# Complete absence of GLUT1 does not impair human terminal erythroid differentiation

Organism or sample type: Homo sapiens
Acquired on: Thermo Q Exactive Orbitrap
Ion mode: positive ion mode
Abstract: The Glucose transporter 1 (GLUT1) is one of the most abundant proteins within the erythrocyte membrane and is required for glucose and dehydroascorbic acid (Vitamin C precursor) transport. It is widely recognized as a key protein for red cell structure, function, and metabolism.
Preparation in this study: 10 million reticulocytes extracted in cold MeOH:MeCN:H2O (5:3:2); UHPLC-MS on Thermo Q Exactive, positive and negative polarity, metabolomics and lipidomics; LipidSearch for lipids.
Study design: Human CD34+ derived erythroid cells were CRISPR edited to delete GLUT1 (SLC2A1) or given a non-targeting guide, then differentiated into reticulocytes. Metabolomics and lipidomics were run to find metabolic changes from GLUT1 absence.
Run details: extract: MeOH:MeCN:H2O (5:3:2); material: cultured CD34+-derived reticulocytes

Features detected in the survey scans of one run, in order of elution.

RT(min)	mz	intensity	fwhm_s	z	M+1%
2.12	601.3469	1.5e5	3	1	39
2.12	764.5212	1.4e5	10	1	50
2.12	830.5661	1.3e5	3	1	51
2.12	728.5189	1.3e5	3	1	50
2.12	796.5438	1.1e5	3	1	47
2.12	790.5701	1.1e5	3	1	48
2.12	774.5351	1.0e5	2	1	43
2.12	766.5343	8.1e4	4	1	51
2.12	672.4563	6.9e4	2	1	40
2.12	840.5717	6.6e4	3	1	57
2.12	191.1429	6.5e4	2	-	-
2.12	278.2475	5.7e4	2	-	-
2.12	521.3078	5.1e4	2	-	-
2.12	318.2399	5.0e4	2	-	-
2.12	341.2506	5.0e4	3	-	-
2.12	379.2473	4.8e4	2	-	-
2.12	776.5531	4.4e4	4	-	-
2.12	858.5971	3.9e4	2	-	-
2.12	794.5283	3.9e4	2	1	67
2.12	383.2583	3.5e4	6	-	-
2.12	766.5704	3.5e4	3	1	62
2.12	327.2710	3.5e4	6	-	-
2.12	292.1903	3.5e4	2	-	-
2.12	856.5818	2.9e4	2	-	-
2.12	367.2636	2.8e4	2	-	-
2.12	824.5772	2.7e4	3	-	-
2.12	800.5465	2.6e4	3	-	-
2.12	132.0768	2.0e4	15	-	-
2.12	846.6322	1.9e4	2	-	-
2.12	165.1273	1.8e4	4	-	-
2.12	339.1329	1.6e4	6	-	-
2.12	95.0861	1.4e4	4	-	-
2.12	327.2508	1.4e4	6	-	-
2.13	454.3884	2.6e5	2	1	33
2.13	299.0615	2.5e5	2	-	-
2.13	293.1743	2.2e5	2	-	-
2.13	283.0475	2.0e5	2	-	-
2.13	270.3152	1.8e5	4	1	20
2.13	207.0321	1.6e5	2	-	-
2.13	248.0587	1.4e5	2	-	-
2.13	147.0440	1.4e5	2	-	-
2.13	323.0765	1.2e5	2	-	-
2.13	340.2473	1.1e5	2	-	-
2.13	264.0899	9.9e4	2	-	-
2.13	326.3414	9.6e4	3	1	24
2.13	165.0546	9.2e4	2	-	-
2.13	324.0737	9.0e4	1	-	-
2.13	140.0681	7.8e4	4	-	-
2.13	333.1458	7.0e4	2	-	-
2.13	337.1040	6.8e4	2	-	-
2.13	477.2819	6.7e4	2	-	-
2.13	433.2558	5.4e4	2	-	-
2.13	209.1535	4.9e4	2	-	-
2.13	300.0603	4.4e4	1	-	-
2.13	526.2924	4.3e4	2	-	-
2.13	413.2656	4.3e4	19	-	-
2.13	650.4745	3.7e4	6	1	42
2.13	241.1407	3.6e4	3	-	-
2.13	781.5905	3.2e4	9	-	-
2.13	838.5557	3.2e4	3	-	-
2.13	235.1328	2.9e4	2	-	-
2.13	251.2002	2.7e4	3	-	-
2.13	369.3837	2.2e4	2	-	-
2.13	457.3129	2.0e4	4	-	-
2.13	389.3521	2.0e4	4	-	-
2.13	197.1899	1.9e4	7	-	-
2.13	369.2607	1.8e4	4	-	-
2.13	170.0963	1.5e5	2	-	-
2.13	337.2344	1.3e5	3	-	-
2.13	236.1643	1.1e5	2	-	-
2.13	307.1876	8.6e4	2	-	-
2.13	288.2530	8.1e4	2	-	-
2.13	315.0926	7.5e4	2	-	-
2.13	310.2349	6.5e4	2	-	-
2.13	360.3104	5.3e4	2	-	-
2.13	332.2790	5.2e4	2	-	-
2.13	332.1191	4.8e4	2	-	-
2.13	427.1939	3.8e4	2	-	-
2.13	302.2323	3.8e4	2	-	-
2.13	285.2056	3.5e4	2	-	-
2.13	269.1282	3.5e4	3	-	-
2.13	213.1847	3.0e4	2	-	-
2.13	361.2343	2.5e4	4	-	-
2.13	323.2556	1.6e4	7	-	-
2.14	420.3314	1.7e5	3	-	-
2.14	381.2606	1.5e5	3	1	24
2.14	376.3053	1.5e5	2	1	21
2.14	191.1793	1.3e5	2	-	-
2.14	425.2867	1.2e5	3	1	27
2.14	464.3578	9.3e4	2	-	-
2.14	469.3131	7.8e4	2	-	-
2.14	252.1199	7.4e4	2	-	-
2.14	135.1168	6.5e4	3	-	-
2.14	404.3366	5.6e4	2	-	-
2.14	151.0965	5.2e4	3	-	-
2.14	448.3627	4.1e4	2	-	-
2.14	341.2673	2.7e4	4	-	-
2.14	325.2348	1.1e4	4	-	-
2.15	339.2503	1.2e5	3	-	-
2.16	167.0702	2.7e5	2	-	-
2.16	354.1910	1.6e5	2	1	17
2.16	447.0987	1.2e5	4	1	38
2.16	429.0883	9.1e4	4	1	31
2.16	465.1095	8.4e4	2	-	-
2.16	371.1676	8.0e4	2	-	-
2.16	313.1645	7.4e4	2	-	-
2.16	510.1672	6.8e4	3	1	37
2.16	149.0233	6.8e4	3	-	-
2.16	331.1751	6.8e4	1	-	-
2.16	400.3780	5.6e4	3	1	23
2.16	193.1222	4.7e4	4	-	-
2.16	291.1928	1.6e4	5	-	-
2.16	279.1589	1.3e4	4	-	-
2.17	323.1590	2.5e5	7	1	20
2.17	487.0912	1.8e5	3	1	38
2.17	357.2783	6.9e4	3	-	-
2.17	482.1359	4.9e4	2	-	-
2.17	380.2554	2.9e4	12	-	-
2.17	305.2449	1.7e4	15	-	-
2.17	233.1536	1.7e4	3	-	-
2.17	429.3181	1.4e4	7	-	-
2.17	424.3622	1.4e4	3	-	-
2.17	410.3259	1.2e4	2	-	-
2.17	305.2085	1.0e4	5	-	-
2.17	473.3444	1.0e4	3	-	-
2.17	414.2692	9.5e3	4	-	-
2.17	281.1744	2.2e5	2	-	-
2.17	303.1562	1.7e5	2	-	-
2.17	502.2921	1.4e5	3	1	29
2.17	547.4828	9.0e4	3	1	45
2.17	327.2137	6.2e4	5	1	15
2.17	281.1647	3.8e4	2	-	-
2.17	234.0969	3.6e4	106	-	-
2.17	524.2742	3.4e4	2	-	-
2.17	391.1461	3.0e4	6	-	-
2.17	312.3619	2.8e4	5	-	-
2.17	186.1851	2.0e4	3	-	-
2.17	385.2920	1.8e4	6	-	-
2.17	381.1175	1.7e4	5	-	-
2.17	508.3759	1.7e4	8	-	-
2.17	363.2502	1.4e4	2	-	-
2.17	321.2034	1.3e4	2	-	-
2.17	492.4042	1.3e4	3	-	-
2.17	352.2910	1.2e4	5	-	-
2.17	263.1638	1.2e4	3	-	-
2.17	322.2584	1.1e4	4	-	-
2.17	305.2319	1.0e4	3	-	-
2.17	813.5196	8.3e3	3	-	-
2.18	227.2002	2.2e4	7	-	-
2.18	541.3517	1.5e4	3	-	-
2.18	167.1430	9.7e3	3	-	-
2.19	255.2315	1.1e5	3	-	-
2.19	197.1510	9.6e4	3	-	-
2.19	237.2210	6.4e4	3	-	-
2.19	359.3415	6.4e4	4	1	25
2.19	319.2241	3.6e4	8	-	-
2.19	181.1585	1.0e4	5	-	-
2.19	211.2054	9.8e3	6	-	-
2.20	73.0656	7.9e4	2	-	-
2.20	113.0964	2.4e4	2	-	-
2.20	127.1118	2.1e4	2	-	-
2.20	179.1429	1.9e4	7	-	-
2.20	111.1172	1.7e4	4	-	-
2.20	419.2876	1.6e4	3	-	-
2.20	95.0861	1.6e4	3	-	-
2.20	342.2996	1.4e4	4	-	-
2.20	307.2243	1.0e4	4	-	-
2.20	174.1277	7.9e3	3	-	-
2.21	293.2082	2.0e5	3	1	17
2.21	623.3544	1.8e5	2	1	35
2.21	529.4721	1.7e5	3	1	40
2.21	253.2159	1.2e5	2	1	15
2.21	618.3991	1.1e5	2	-	-
2.21	271.2263	1.1e5	2	1	18
2.21	298.1649	7.4e4	2	-	-
2.21	672.4199	3.2e4	8	1	35
2.21	225.2210	3.0e4	2	-	-
2.21	470.3681	2.7e4	2	-	-
2.21	315.1902	2.5e4	3	-	-
2.21	342.2777	2.1e4	11	-	-
2.21	537.3392	1.9e4	3	-	-
2.21	235.2054	1.7e4	4	-	-
2.21	463.3775	1.3e4	3	-	-
2.21	452.2764	1.2e4	4	-	-
2.21	393.2974	1.2e4	4	-	-
2.21	178.1224	9.6e3	45	-	-
2.21	84.0815	8.4e3	4	-	-
2.22	266.2111	9.5e4	2	-	-
2.22	221.1534	8.9e4	2	-	-
2.22	165.0909	8.0e4	2	-	-
2.22	426.3419	2.9e4	3	-	-
2.22	528.3075	2.5e4	3	-	-
2.22	203.1429	2.3e4	3	-	-
2.22	431.2975	2.2e4	2	-	-
2.22	137.0960	1.4e4	4	-	-
2.22	185.1145	1.2e4	36	-	-
2.22	199.0938	8.3e3	3	-	-
2.23	459.3549	2.6e5	2	1	32
2.23	289.1534	2.5e5	2	-	-
2.23	365.2658	1.9e5	2	1	23
2.23	219.2105	1.6e5	3	1	17
2.23	437.3732	1.4e5	2	1	33
2.23	235.1690	1.1e5	2	-	-
2.23	388.3414	1.0e5	2	-	-
2.23	360.3101	9.5e4	2	-	-
2.23	98.9846	6.8e4	2	-	-
2.23	211.1091	6.3e4	2	-	-
2.23	536.4150	4.0e4	2	-	-
2.23	330.1800	3.7e4	2	-	-
2.23	343.2450	3.7e4	2	-	-
2.23	387.2710	3.6e4	2	-	-
2.23	195.1225	3.5e4	3	-	-
2.23	541.3703	3.4e4	2	-	-
2.23	155.0466	2.9e4	2	-	-
2.23	382.3158	2.4e4	2	-	-
2.23	357.3007	2.0e4	17	-	-
2.23	131.5335	1.2e4	9	-	-
2.23	404.3364	2.3e5	3	1	22
2.23	492.3887	2.1e5	2	1	28
2.23	497.3441	1.9e5	2	1	26
2.23	432.3677	1.3e5	2	1	23
2.23	198.1850	1.1e5	2	2	22
2.23	476.3938	1.1e5	2	1	32
2.23	417.3444	1.0e5	2	1	25
2.23	293.1742	8.4e4	2	-	-
2.23	151.0964	7.7e4	3	-	-
2.23	335.2187	6.0e4	3	-	-
2.23	520.4201	5.0e4	2	-	-
2.23	163.1479	4.9e4	3	-	-
2.23	321.2397	4.7e4	11	-	-
2.23	299.2188	4.5e4	2	-	-
2.23	112.0183	4.2e4	10	-	-
2.23	255.1926	3.9e4	2	-	-
2.23	369.2991	2.6e4	2	-	-
2.23	121.1013	2.2e4	3	-	-
2.23	325.2729	2.1e4	3	-	-
2.23	425.2658	2.1e4	2	-	-
2.23	237.1118	1.8e4	3	-	-
2.23	202.1799	8.8e3	8	-	-
2.24	365.1354	1.0e5	2	1	23
2.24	253.1431	5.5e4	2	-	-
2.24	469.2920	2.3e4	2	-	-
2.24	330.2633	2.0e4	2	-	-
2.25	224.0629	2.7e5	2	1	8
2.25	427.0670	1.7e5	2	1	31
2.25	322.0772	1.5e5	2	1	17
2.25	406.1376	1.3e5	2	1	31
2.25	248.0585	1.2e5	2	-	-
2.25	207.0320	1.1e5	2	-	-
2.25	150.0444	9.6e4	2	-	-
2.25	530.2870	8.9e4	2	1	28
2.25	299.0613	7.4e4	2	-	-
2.25	282.0497	6.7e4	2	-	-
2.25	191.0707	6.5e4	2	-	-
2.25	163.0752	5.3e4	2	-	-
2.25	283.0473	5.3e4	2	-	-
2.25	174.0399	5.3e4	2	-	-
2.25	335.1247	4.9e4	2	-	-
2.25	469.0517	4.9e4	2	-	-
2.25	264.0898	4.7e4	2	-	-
2.25	317.2081	4.6e4	4	-	-
2.25	375.0930	4.0e4	2	-	-
2.25	693.4381	4.0e4	2	-	-
2.25	644.4568	3.4e4	2	-	-
2.25	168.0549	3.1e4	2	-	-
2.25	600.4305	3.0e4	2	-	-
2.25	688.4833	2.8e4	3	-	-
2.25	552.2687	2.6e4	2	-	-
2.25	277.2157	2.4e4	4	-	-
2.25	724.5218	2.1e4	10	-	-
2.25	737.4642	1.5e4	2	-	-
2.25	388.2107	1.4e4	2	-	-
2.25	797.5219	1.4e4	13	-	-
2.25	241.2159	1.2e4	3	-	-
2.25	165.9909	1.0e4	6	-	-
2.26	605.3861	5.6e4	3	1	31
2.26	139.9878	5.6e4	9	-	-
2.26	561.3599	5.1e4	3	-	-
2.26	650.4378	4.9e4	7	1	41
2.26	649.4123	4.7e4	2	-	-
2.26	193.1585	2.8e4	4	-	-
2.26	556.4044	2.1e4	2	-	-
2.26	344.2885	1.9e4	11	-	-
2.26	381.3508	1.9e4	3	-	-
2.26	263.1978	1.5e4	3	-	-
2.26	738.5413	1.1e4	15	-	-
2.26	100.5104	1.0e4	6	-	-
2.26	772.5472	8.8e3	3	-	-
2.26	399.2500	1.2e5	2	-	-
2.26	421.2318	6.8e4	2	-	-
2.26	367.3353	4.8e4	3	-	-
2.26	517.3340	3.6e4	3	-	-
2.26	383.2032	3.6e4	2	-	-
2.26	388.3930	3.5e4	3	1	31
2.26	456.4039	2.6e4	4	-	-
2.26	141.9833	2.1e4	9	-	-
2.26	307.2238	9.5e3	3	-	-
2.26	254.1566	8.9e3	3	-	-
2.27	111.0206	1.2e5	10	-	-
2.27	90.9772	1.2e5	57	-	-
2.27	200.2006	1.1e5	2	1	13
2.27	429.3721	8.9e4	4	1	30
2.27	221.1534	4.7e4	3	-	-
2.27	226.9511	3.5e4	24	-	-
2.27	217.1044	2.5e4	62	-	-
2.27	539.1276	2.4e4	2	-	-
2.27	99.5127	2.2e4	10	-	-
2.27	469.3645	1.7e4	4	-	-
2.27	850.5521	1.0e4	22	-	-
2.27	809.6458	7.9e3	7	-	-
2.28	281.1720	4.8e4	2	-	-
2.28	572.4360	2.7e4	2	-	-
2.28	90.5075	1.7e4	9	-	-
2.28	135.0028	1.5e4	13	-	-
2.28	111.5222	1.1e4	7	-	-
2.28	282.2786	1.1e4	5	-	-
2.28	199.0938	9.8e3	11	-	-
2.28	371.2765	9.7e3	4	-	-
2.28	261.1305	7.8e3	6	-	-
2.29	443.2093	1.2e5	2	-	-
2.29	324.2164	1.1e5	2	-	-
2.29	205.0858	8.3e4	2	-	-
2.29	561.1098	6.0e4	3	1	43
2.29	711.4071	5.7e4	2	1	51
2.29	584.1855	3.8e4	3	1	47
2.29	556.1544	3.5e4	2	-	-
2.29	528.4099	2.9e4	2	-	-
2.29	436.3414	1.3e4	14	-	-
2.29	393.2971	1.1e4	25	-	-
2.29	285.1329	8.5e3	3	-	-
2.30	399.3575	2.0e5	3	1	27
2.30	421.3394	5.9e4	4	1	29
2.30	484.3837	3.8e4	3	-	-
2.30	521.1174	3.7e4	3	1	46
2.30	489.3392	2.0e4	2	-	-
2.30	341.1956	1.3e4	3	-	-
2.30	468.3889	9.6e3	6	-	-
2.31	440.3576	3.1e4	3	-	-
2.31	445.3129	2.5e4	3	-	-
2.31	296.2939	1.2e4	3	-	-
2.31	139.1228	8.4e3	7	-	-
2.32	163.0976	1.9e5	3	1	8
2.32	122.0714	1.6e5	7	1	7
2.32	123.0792	1.3e5	3	-	-
2.32	82.0532	9.7e4	4	-	-
2.32	124.0507	6.1e4	3	-	-
2.32	401.2867	5.3e4	3	-	-
2.32	138.0661	5.1e4	8	-	-
2.32	96.0561	4.6e4	3	-	-
2.32	357.2605	4.6e4	2	-	-
2.32	158.9639	3.1e4	24	-	-
2.32	121.0636	3.0e4	4	-	-
2.32	396.3314	2.8e4	3	-	-
2.32	115.0504	2.1e4	3	-	-
2.32	117.0661	2.0e4	8	-	-
2.32	75.0561	2.0e4	3	-	-
2.32	352.3052	2.0e4	2	-	-
2.32	335.2785	1.9e4	2	-	-
2.32	111.0556	1.8e4	8	-	-
2.32	216.9224	1.8e4	15	-	-
2.32	87.0559	1.8e4	10	-	-
2.32	197.1031	1.7e4	7	-	-
2.32	112.0635	1.6e4	5	-	-
2.32	380.3365	1.5e4	3	-	-
2.32	74.0483	1.3e4	7	-	-
2.32	98.0479	1.2e4	11	-	-
2.32	156.0766	1.1e4	11	-	-
2.32	79.0298	1.0e4	9	-	-
2.32	478.2922	9.6e3	3	-	-
2.32	97.0401	8.7e3	11	-	-
2.32	277.2135	7.7e3	3	-	-
2.32	367.2632	7.7e3	8	-	-
2.32	126.0915	7.6e3	8	-	-
2.32	401.3883	7.4e3	3	-	-
2.32	267.2678	6.9e3	5	-	-
2.32	269.2082	9.7e4	3	-	-
2.32	313.2344	8.1e4	3	-	-
2.32	328.3204	8.0e4	4	1	20
2.32	68.0503	4.3e4	4	-	-
2.32	291.2524	3.0e4	3	-	-
2.32	76.0401	2.8e4	3	-	-
2.32	695.4118	2.7e4	3	1	40
2.32	123.0554	2.4e4	47	-	-
2.32	154.0973	2.2e4	7	-	-
2.32	336.3102	1.7e4	3	-	-
2.32	97.0639	1.3e4	3	-	-
2.32	350.3026	1.3e4	2	-	-
2.32	101.0350	1.1e4	29	-	-
2.32	129.0659	9.5e3	11	-	-
2.32	559.5166	8.7e3	7	-	-
2.32	94.0531	8.7e3	4	-	-
2.32	218.1033	8.5e3	6	-	-
2.33	247.2264	1.7e4	2	-	-
2.33	105.0451	8.4e3	3	-	-
2.34	283.2627	5.1e4	3	-	-
2.34	385.3460	1.7e4	6	-	-
2.34	265.2521	1.7e4	3	-	-
2.34	448.4141	1.6e4	3	-	-
2.34	841.5745	1.1e4	16	-	-
2.34	425.3731	1.1e4	4	-	-
